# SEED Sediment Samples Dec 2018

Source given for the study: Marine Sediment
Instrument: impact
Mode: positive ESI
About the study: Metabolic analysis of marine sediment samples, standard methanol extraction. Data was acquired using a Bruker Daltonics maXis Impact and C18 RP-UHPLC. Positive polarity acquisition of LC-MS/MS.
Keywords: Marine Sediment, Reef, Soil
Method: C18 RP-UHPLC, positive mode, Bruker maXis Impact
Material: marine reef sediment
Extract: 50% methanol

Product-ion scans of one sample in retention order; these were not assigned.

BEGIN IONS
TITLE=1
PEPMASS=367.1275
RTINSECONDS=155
145.0169 271
163.0273 162
181.0388 142
189.0423 494
207.0534 483
233.0694 949
251.0815 544
252.0845 78
259.0872 59
277.0960 770
278.0981 135
321.1216 999
322.1244 121
323.1239 53
END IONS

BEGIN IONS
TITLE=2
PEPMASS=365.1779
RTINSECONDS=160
347.1681 999
348.1718 100
363.1599 32
365.1791 491
END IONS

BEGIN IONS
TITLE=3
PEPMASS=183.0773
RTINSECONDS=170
98.9754 90
100.9912 647
104.0310 65
117.0389 133
119.0014 333
124.9913 90
126.0440 147
139.0512 385
143.0009 176
145.0169 999
161.0096 52
161.0651 214
163.0275 469
181.0376 190
END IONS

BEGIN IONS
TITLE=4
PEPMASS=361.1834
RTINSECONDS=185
215.1357 35
361.1836 999
END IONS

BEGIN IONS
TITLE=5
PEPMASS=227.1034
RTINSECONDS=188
100.9915 548
119.0018 259
126.0441 149
139.0517 460
145.0170 999
148.0564 121
161.0641 530
163.0271 864
181.0377 204
183.0765 347
189.0433 879
205.0903 239
207.0532 575
227.1030 140
END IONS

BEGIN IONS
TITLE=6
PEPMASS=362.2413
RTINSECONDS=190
362.2412 999
END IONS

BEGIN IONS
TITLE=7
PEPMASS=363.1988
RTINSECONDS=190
362.2416 209
363.1987 999
363.2435 29
END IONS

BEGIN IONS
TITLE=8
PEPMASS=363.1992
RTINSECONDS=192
362.2405 254
363.1990 999
363.2414 76
END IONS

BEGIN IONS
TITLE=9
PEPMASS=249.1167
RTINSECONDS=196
100.9915 394
119.0019 148
139.0512 350
145.0174 999
161.0638 583
163.0276 765
181.0393 133
183.0775 243
189.0437 848
205.0908 350
207.0543 692
227.1027 521
233.0697 766
249.1157 410
END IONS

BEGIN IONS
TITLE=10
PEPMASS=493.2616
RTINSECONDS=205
493.1726 8
493.2632 999
493.3641 10
END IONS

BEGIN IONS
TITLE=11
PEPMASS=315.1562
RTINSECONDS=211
145.0176 302
161.0647 250
163.0267 271
174.0727 225
189.0428 549
196.0848 206
207.0536 433
218.0978 156
233.0694 771
251.0798 394
271.1295 132
277.0956 494
293.1416 375
315.1562 999
END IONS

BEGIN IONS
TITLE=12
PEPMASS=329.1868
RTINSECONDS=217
73.0655 37
87.0447 59
89.0606 999
90.0633 62
131.0681 106
133.0849 563
135.0892 54
144.0778 48
177.1117 460
178.1138 53
217.1032 42
221.1406 68
END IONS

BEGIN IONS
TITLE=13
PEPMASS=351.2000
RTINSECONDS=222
89.0603 999
90.0627 78
131.0735 54
133.0861 559
144.0757 52
177.1124 339
217.0974 47
221.1374 54
349.1855 63
END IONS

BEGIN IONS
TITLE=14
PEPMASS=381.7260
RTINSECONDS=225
89.0607 999
133.0856 737
145.0174 324
174.0706 291
177.1123 508
189.0438 617
196.0843 376
207.0545 490
233.0702 786
240.1112 368
251.0809 601
277.0947 798
321.1241 419
359.1829 694
END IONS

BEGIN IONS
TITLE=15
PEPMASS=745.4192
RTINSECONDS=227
588.4047 46
745.4197 999
END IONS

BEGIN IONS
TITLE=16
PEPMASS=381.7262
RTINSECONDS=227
58.0447 24
73.0297 385
73.0663 26
80.0553 147
87.0451 83
89.0603 999
90.0646 34
102.0682 181
115.0750 38
124.0806 130
131.0712 30
133.0856 602
159.1040 24
177.1113 106
END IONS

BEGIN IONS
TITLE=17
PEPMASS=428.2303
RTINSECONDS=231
89.0603 65
133.0859 48
144.0770 18
177.1116 33
189.0426 13
196.0850 15
233.0697 25
251.0797 13
277.0951 19
403.2068 13
425.2210 68
425.7234 63
426.2245 16
428.2299 999
END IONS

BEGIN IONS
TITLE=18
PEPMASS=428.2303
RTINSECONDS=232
89.0607 43
133.0846 34
177.1109 28
189.0433 27
207.0538 18
218.0979 24
221.1364 16
233.0682 25
240.1117 20
251.0844 20
277.0989 22
425.2222 72
425.7241 71
428.2303 999
END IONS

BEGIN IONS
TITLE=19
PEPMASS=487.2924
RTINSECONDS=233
89.0608 235
99.0443 20
101.0590 49
133.0852 247
145.0849 66
177.1122 81
249.0428 17
265.0797 41
450.2437 999
450.7449 736
451.2458 213
451.7512 40
458.2272 21
466.2191 38
END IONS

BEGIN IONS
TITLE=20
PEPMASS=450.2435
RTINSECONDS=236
73.0301 186
80.0555 200
87.0450 106
89.0603 978
90.0632 93
102.0680 299
124.0802 320
131.0691 46
133.0854 999
134.0889 37
146.0951 73
155.0984 65
177.1112 287
450.2440 205
END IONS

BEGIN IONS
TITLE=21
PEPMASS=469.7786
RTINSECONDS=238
89.0608 999
133.0859 896
144.0759 221
166.0883 148
177.1106 675
218.1009 234
221.1363 182
233.0669 145
240.1125 191
277.0941 258
425.2162 100
447.2352 195
447.7351 108
463.2535 96
END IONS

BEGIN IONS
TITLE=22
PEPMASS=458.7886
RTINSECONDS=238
80.9484 55
89.0602 752
103.0379 98
124.0802 80
131.0686 52
133.0850 999
144.0773 95
177.1114 316
199.0939 53
221.1376 156
265.1595 53
287.1496 103
359.2333 53
419.2209 83
END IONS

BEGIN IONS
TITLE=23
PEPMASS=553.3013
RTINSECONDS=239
89.0607 21
133.0860 22
177.1129 9
261.1313 8
349.1873 12
393.2082 12
437.2356 12
481.2598 18
525.2921 12
537.2936 11
550.2900 72
550.7933 42
551.2940 21
553.3014 999
END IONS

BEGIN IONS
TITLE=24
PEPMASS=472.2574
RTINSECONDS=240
73.0304 152
80.0548 124
87.0456 150
89.0604 897
90.0638 78
102.0679 260
113.0585 49
115.0765 45
124.0814 234
133.0854 999
146.0933 98
155.0984 69
177.1112 213
472.2564 107
END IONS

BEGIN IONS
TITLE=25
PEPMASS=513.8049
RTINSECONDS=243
87.0431 87
89.0604 652
133.0855 999
134.0907 109
144.0759 285
166.0886 194
177.1109 539
178.1134 94
188.1011 157
218.0954 82
221.1386 82
233.0687 118
277.0907 82
435.2183 74
END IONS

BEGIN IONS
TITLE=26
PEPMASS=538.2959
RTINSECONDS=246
89.0610 24
133.0851 19
144.0767 7
166.0894 10
177.1109 19
221.1407 6
240.1101 6
364.2467 6
503.3782 10
535.2854 20
535.7859 7
538.2954 999
END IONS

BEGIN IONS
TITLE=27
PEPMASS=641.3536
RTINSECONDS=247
89.0603 17
133.0859 19
177.1124 9
393.2109 9
437.2354 8
481.2621 13
525.2883 15
569.3138 13
581.3115 6
613.3403 9
638.3447 54
638.8475 35
639.3474 17
641.3531 999
END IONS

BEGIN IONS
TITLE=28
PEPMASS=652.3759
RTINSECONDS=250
89.0605 834
133.0857 999
144.0771 146
177.1117 365
349.1815 155
393.2085 241
437.2354 318
481.2606 350
525.2891 449
537.2924 151
569.3141 523
582.3206 129
613.3405 259
625.3381 195
END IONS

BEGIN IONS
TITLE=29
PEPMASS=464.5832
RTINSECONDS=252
89.0604 430
133.0864 400
144.0760 220
189.0452 159
233.0694 446
251.0798 288
277.0956 432
321.1266 137
393.2060 152
405.2105 273
437.2381 297
449.2389 259
462.9110 999
END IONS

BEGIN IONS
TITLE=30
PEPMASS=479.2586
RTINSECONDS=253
89.0603 85
133.0862 92
177.1103 41
233.0700 54
251.0813 30
277.0964 49
405.2083 55
437.2351 86
449.2334 39
477.2538 323
479.2578 999
END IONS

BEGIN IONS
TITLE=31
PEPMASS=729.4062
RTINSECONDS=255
89.0602 22
133.0858 26
177.1109 11
437.2306 12
481.2624 13
525.2887 13
569.3121 13
613.3384 17
625.3398 8
657.3691 10
726.3962 45
726.9037 27
727.3980 19
729.4066 999
END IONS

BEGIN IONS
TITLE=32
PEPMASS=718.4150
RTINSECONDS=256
87.0458 171
89.0608 476
133.0859 999
144.0750 149
177.1117 395
349.1831 162
437.2322 138
481.2630 203
525.2878 251
569.3123 214
613.3381 255
625.3392 100
657.3627 118
701.3852 148
END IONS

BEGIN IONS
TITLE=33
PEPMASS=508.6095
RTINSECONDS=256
89.0605 76
133.0855 83
177.1125 44
233.0696 45
251.0796 28
277.0967 51
405.2089 25
437.2343 33
449.2344 25
481.2617 46
493.2627 29
506.6033 244
506.9375 172
508.6084 999
END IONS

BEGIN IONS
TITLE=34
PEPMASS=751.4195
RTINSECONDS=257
89.0606 16
133.0850 44
144.0774 11
177.1111 16
393.2165 8
525.2824 11
569.3159 10
581.3129 9
613.3429 15
657.3652 11
748.4155 26
748.9171 33
749.4111 13
751.4199 999
END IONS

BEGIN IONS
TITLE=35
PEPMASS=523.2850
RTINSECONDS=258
89.0608 74
133.0860 62
144.0772 32
177.1120 38
233.0673 28
277.0971 23
393.2100 25
437.2349 29
449.2325 21
481.2620 34
493.2574 32
521.2775 241
521.6129 189
523.2836 999
END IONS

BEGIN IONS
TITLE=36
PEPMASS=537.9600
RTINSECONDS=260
89.0600 50
133.0849 50
177.1107 46
233.0711 29
277.0973 25
437.2385 31
449.2378 20
481.2636 37
493.2630 26
525.2897 39
535.3079 39
535.9540 243
536.2899 156
537.9598 999
END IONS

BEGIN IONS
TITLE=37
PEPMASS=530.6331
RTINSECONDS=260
89.0611 860
133.0859 999
144.0771 345
166.0905 181
177.1114 543
299.1430 179
349.1826 176
393.2079 194
437.2381 541
449.2345 216
481.2614 471
482.2656 251
493.2618 395
525.2889 803
END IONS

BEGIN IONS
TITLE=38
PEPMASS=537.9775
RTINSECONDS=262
87.0429 98
89.0601 798
133.0868 999
144.0749 143
145.0871 151
177.1110 340
437.2375 142
449.2358 133
481.2592 217
482.2719 141
493.2650 130
525.2870 290
526.3021 109
535.9529 128
END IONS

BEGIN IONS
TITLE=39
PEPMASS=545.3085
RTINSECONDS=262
87.0446 105
89.0612 657
102.0680 172
133.0863 999
177.1118 425
349.1779 109
393.2062 133
437.2354 174
481.2585 163
482.2655 103
493.2670 168
525.2900 222
526.2994 94
537.2905 169
END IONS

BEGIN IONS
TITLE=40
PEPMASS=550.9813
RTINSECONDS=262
87.0449 97
89.0611 581
124.0803 186
131.0708 93
133.0851 999
144.0759 135
177.1110 263
221.1372 124
393.2108 123
437.2336 114
481.2603 322
493.2623 140
525.2893 316
537.2906 93
END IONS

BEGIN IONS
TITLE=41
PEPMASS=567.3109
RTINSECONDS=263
89.0595 27
133.0868 54
144.0777 24
177.1124 36
188.1028 15
233.0679 16
393.2084 18
449.2350 17
493.2632 15
525.2831 24
537.2889 20
565.3070 174
565.6373 152
567.3105 999
END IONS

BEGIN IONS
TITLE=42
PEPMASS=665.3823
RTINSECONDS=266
89.0591 108
133.0849 155
177.1137 36
425.1606 107
431.1785 999
432.1826 234
433.1855 32
481.2607 47
525.2920 44
569.3193 80
622.0418 33
663.3131 37
663.3627 62
663.6921 58
END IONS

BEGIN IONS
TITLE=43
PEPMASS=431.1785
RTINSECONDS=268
124.9376 145
142.9477 6
185.1144 44
287.0628 132
288.0664 12
431.1779 999
END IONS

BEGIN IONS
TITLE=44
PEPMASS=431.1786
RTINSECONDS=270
124.9377 129
183.1014 5
185.1150 47
201.1141 10
287.0621 145
288.0655 11
415.2325 6
431.1780 999
END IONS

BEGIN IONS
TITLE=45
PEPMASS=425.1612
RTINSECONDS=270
180.9578 95
201.1089 54
281.0478 177
299.0579 270
317.0658 44
325.0720 92
425.1598 999
END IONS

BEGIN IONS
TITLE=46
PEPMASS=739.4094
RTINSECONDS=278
737.4056 15
739.4084 999
END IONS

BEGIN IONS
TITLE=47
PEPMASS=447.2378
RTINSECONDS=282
107.0848 48
161.0692 41
171.0997 55
203.9995 49
215.1276 230
216.1339 71
255.1205 40
273.1503 52
281.1359 49
339.1916 45
447.2387 999
END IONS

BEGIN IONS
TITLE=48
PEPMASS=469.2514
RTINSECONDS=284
197.1154 39
199.0953 28
207.0535 34
215.1273 167
216.1293 31
303.1438 30
383.7212 35
469.2509 999
END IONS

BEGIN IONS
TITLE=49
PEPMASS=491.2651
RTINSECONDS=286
133.0826 28
185.1181 31
215.1274 152
216.1355 26
220.9299 27
265.0803 79
341.1868 32
491.2645 999
END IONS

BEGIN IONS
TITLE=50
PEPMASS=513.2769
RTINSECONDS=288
133.0843 24
215.1290 79
259.1516 27
513.2774 999
END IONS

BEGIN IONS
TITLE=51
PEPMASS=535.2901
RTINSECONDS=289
137.1317 70
149.0211 56
215.1280 74
290.0641 23
296.1610 26
317.1755 25
533.1655 73
535.2900 999
END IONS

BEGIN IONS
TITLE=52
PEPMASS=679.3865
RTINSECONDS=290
121.0759 18
160.0814 17
199.1305 75
215.1264 26
259.1581 24
401.2169 14
489.1971 19
527.1471 16
533.1686 25
545.1539 61
563.1686 18
676.3791 24
677.3871 20
679.3884 999
END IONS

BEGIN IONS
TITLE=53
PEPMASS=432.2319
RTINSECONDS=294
171.1028 235
245.1348 339
432.2325 999
END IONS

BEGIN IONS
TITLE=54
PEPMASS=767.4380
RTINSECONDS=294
133.0849 27
158.9628 13
199.1318 60
215.1257 46
764.4407 20
765.4315 29
767.4396 999
END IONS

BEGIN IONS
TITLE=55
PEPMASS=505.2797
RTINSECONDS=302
199.1322 277
200.1333 55
281.0481 68
381.1288 68
502.2758 60
503.2164 57
503.2737 64
505.2773 999
END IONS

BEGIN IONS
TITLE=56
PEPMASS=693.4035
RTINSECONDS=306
133.0890 23
213.1459 52
690.4189 22
691.3836 56
693.4012 999
END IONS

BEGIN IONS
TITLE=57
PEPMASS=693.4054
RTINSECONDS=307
213.1474 103
691.3809 23
693.4053 999
END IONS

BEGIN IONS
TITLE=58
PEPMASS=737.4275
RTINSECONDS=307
151.0747 27
213.1448 46
734.4258 33
735.4158 57
737.4300 999
END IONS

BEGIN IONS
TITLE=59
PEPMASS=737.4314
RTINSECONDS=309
213.1486 108
351.2042 39
735.4197 25
737.4297 999
END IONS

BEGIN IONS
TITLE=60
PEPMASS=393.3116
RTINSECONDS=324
109.1024 61
121.1006 38
161.1342 35
165.1284 42
248.2361 47
249.2247 70
266.2479 999
267.2517 201
283.2790 37
305.2253 40
357.2904 81
375.3026 518
376.3022 98
393.3097 297
END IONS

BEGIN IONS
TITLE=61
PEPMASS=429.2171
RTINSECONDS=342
327.1576 38
341.1629 35
400.1843 46
429.2170 999
END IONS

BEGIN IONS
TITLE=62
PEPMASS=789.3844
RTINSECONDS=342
789.3841 999
789.4642 228
END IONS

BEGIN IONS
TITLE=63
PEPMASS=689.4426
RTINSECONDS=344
323.2575 86
686.4114 29
687.4319 59
689.4443 999
END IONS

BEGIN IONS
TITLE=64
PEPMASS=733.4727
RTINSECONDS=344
80.9464 18
199.1345 18
200.9510 20
323.2582 64
460.8702 19
730.4307 22
730.9252 27
731.4182 38
731.4907 28
733.4718 999
END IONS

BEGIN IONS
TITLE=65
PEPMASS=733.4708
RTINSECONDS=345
323.2608 234
730.4390 80
731.4544 99
733.4702 999
END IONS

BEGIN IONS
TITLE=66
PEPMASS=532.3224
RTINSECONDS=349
95.0853 53
262.9272 68
323.2542 76
324.2643 66
530.3063 94
532.3185 999
END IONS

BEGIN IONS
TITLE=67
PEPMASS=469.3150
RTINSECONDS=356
171.0617 59
173.0812 24
194.9340 29
215.0900 96
216.0901 30
259.1143 415
260.1172 54
261.1300 43
321.2380 33
467.3018 77
469.3141 999
END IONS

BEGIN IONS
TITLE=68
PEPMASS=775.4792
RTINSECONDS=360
771.4378 25
772.4483 62
773.4445 56
773.9609 26
775.4810 999
END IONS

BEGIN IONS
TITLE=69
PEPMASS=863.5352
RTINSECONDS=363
177.1114 31
323.2587 66
860.5070 57
861.5053 41
863.5339 999
END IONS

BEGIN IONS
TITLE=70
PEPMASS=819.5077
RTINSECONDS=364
197.0787 112
323.2569 231
815.4695 108
816.4808 175
817.4855 151
819.5076 999
END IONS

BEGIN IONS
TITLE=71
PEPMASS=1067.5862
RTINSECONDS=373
300.2091 41
302.1735 94
303.1798 31
448.2236 68
466.2293 97
467.2485 33
602.3630 278
603.3622 57
604.3599 31
748.4028 42
749.4151 38
766.4222 59
902.5512 81
1067.5793 999
END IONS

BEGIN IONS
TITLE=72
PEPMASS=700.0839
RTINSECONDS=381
89.0601 101
158.9595 105
226.9522 100
307.2639 133
644.0142 269
656.0519 126
657.0463 116
662.8833 143
698.4108 138
700.0779 999
END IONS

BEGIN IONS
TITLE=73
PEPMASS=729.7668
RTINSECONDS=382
133.0830 32
144.0753 41
307.2610 41
308.2722 49
569.3033 34
597.9808 32
685.4060 79
685.7399 91
686.0677 60
727.4187 69
727.7612 55
729.7637 999
END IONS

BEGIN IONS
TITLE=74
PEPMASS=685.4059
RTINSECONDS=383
89.0586 94
95.0850 42
133.0881 41
307.2619 109
357.1510 54
569.3269 41
641.7139 41
642.0529 47
683.7365 51
685.4014 999
END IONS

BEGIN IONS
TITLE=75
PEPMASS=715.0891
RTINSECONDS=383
89.0616 75
90.9775 38
133.0899 33
304.9070 32
307.2621 144
308.2664 75
670.7335 67
671.0664 92
671.7382 35
712.7396 47
713.4241 31
715.0890 999
END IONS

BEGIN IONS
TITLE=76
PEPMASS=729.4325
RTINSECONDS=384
133.0863 85
163.1499 41
307.2674 116
685.4009 66
685.7378 39
695.9289 41
715.4343 41
727.4340 38
727.7456 56
729.4320 999
END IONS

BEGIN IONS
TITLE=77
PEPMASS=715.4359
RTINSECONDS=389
89.0610 46
177.1104 27
307.2630 120
308.2659 36
690.0727 29
690.4070 45
690.7382 49
712.9373 24
713.4155 23
715.4341 999
END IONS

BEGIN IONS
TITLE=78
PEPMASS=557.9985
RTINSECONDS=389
89.0623 88
450.2492 93
481.2540 80
525.2789 104
557.9932 999
END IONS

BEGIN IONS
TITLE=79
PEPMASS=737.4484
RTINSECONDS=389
89.0599 28
133.0865 31
177.1108 16
226.9530 12
307.2639 81
671.4081 17
672.4271 12
690.0714 14
690.4054 18
734.4405 53
734.7614 26
735.1082 17
735.4373 24
737.4468 999
END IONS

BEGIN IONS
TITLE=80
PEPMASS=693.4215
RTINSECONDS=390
89.0605 25
133.0840 34
307.2617 124
308.2684 30
646.0469 34
646.3834 47
646.7159 20
675.4000 40
690.0710 75
690.4077 218
690.6555 21
690.7433 111
691.4161 24
693.4208 999
END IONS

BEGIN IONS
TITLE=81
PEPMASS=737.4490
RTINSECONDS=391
89.0589 18
95.0862 12
133.0861 26
307.2619 96
308.2664 23
671.4044 17
719.4238 11
734.0944 19
734.4371 54
734.7718 26
734.9332 11
735.1059 14
735.4409 16
737.4470 999
END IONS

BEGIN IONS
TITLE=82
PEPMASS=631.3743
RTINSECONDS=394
89.0583 39
133.0864 48
307.2626 74
308.2664 24
349.1826 18
481.2581 25
587.3463 47
587.6902 53
627.8828 52
628.3818 47
628.8878 23
629.3723 28
629.7064 27
631.3720 999
END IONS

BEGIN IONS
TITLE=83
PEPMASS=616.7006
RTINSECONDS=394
133.0867 34
291.9410 39
307.2631 85
331.9555 49
393.9714 60
413.9743 66
415.9745 77
455.9898 83
475.9986 106
477.9879 165
540.0062 397
558.0144 151
573.0068 29
616.6973 999
END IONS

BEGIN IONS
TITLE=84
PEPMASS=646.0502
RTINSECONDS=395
81.0691 22
89.0595 34
239.1470 21
307.2628 95
308.2661 21
537.2830 21
602.0184 55
602.3517 56
602.6968 37
603.0259 25
643.9995 56
644.0323 83
644.3738 34
646.0494 999
END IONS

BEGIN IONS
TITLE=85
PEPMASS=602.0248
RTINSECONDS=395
89.0630 34
128.9508 29
133.0867 51
177.1085 38
227.2054 35
262.9217 42
307.2618 126
371.1642 47
482.2598 30
600.3457 29
602.0239 999
END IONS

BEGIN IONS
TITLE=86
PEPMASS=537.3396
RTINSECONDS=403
200.9481 36
262.9253 33
343.2256 62
534.3211 43
537.3406 999
END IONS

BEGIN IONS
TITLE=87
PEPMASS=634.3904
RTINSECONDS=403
133.0871 14
177.1112 5
307.2634 46
308.2687 11
343.2205 6
355.2153 6
568.3503 11
577.3340 7
631.3807 10
634.3898 999
END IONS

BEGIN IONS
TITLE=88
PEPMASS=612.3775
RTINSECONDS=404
89.0605 7
133.0860 10
307.2630 51
308.2660 10
546.3403 7
609.3677 9
612.3765 999
END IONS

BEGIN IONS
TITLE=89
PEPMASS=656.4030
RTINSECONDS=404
89.0592 8
133.0843 8
177.1155 7
307.2637 54
308.2678 9
343.2265 14
590.3630 63
590.8634 45
591.3677 13
591.8630 8
599.3525 9
600.3477 6
653.4009 18
656.4034 999
END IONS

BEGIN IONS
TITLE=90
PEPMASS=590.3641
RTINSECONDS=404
89.0601 9
133.0853 11
307.2626 56
308.2668 13
524.3232 9
533.3115 7
587.3518 11
587.8547 5
590.3636 999
END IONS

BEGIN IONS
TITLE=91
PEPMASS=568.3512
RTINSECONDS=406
95.0839 9
133.0835 16
158.9628 12
226.8925 9
226.9517 9
307.2631 85
308.2671 13
502.3118 9
502.8098 10
511.7982 11
565.8352 12
566.3506 9
566.8363 15
568.3506 999
END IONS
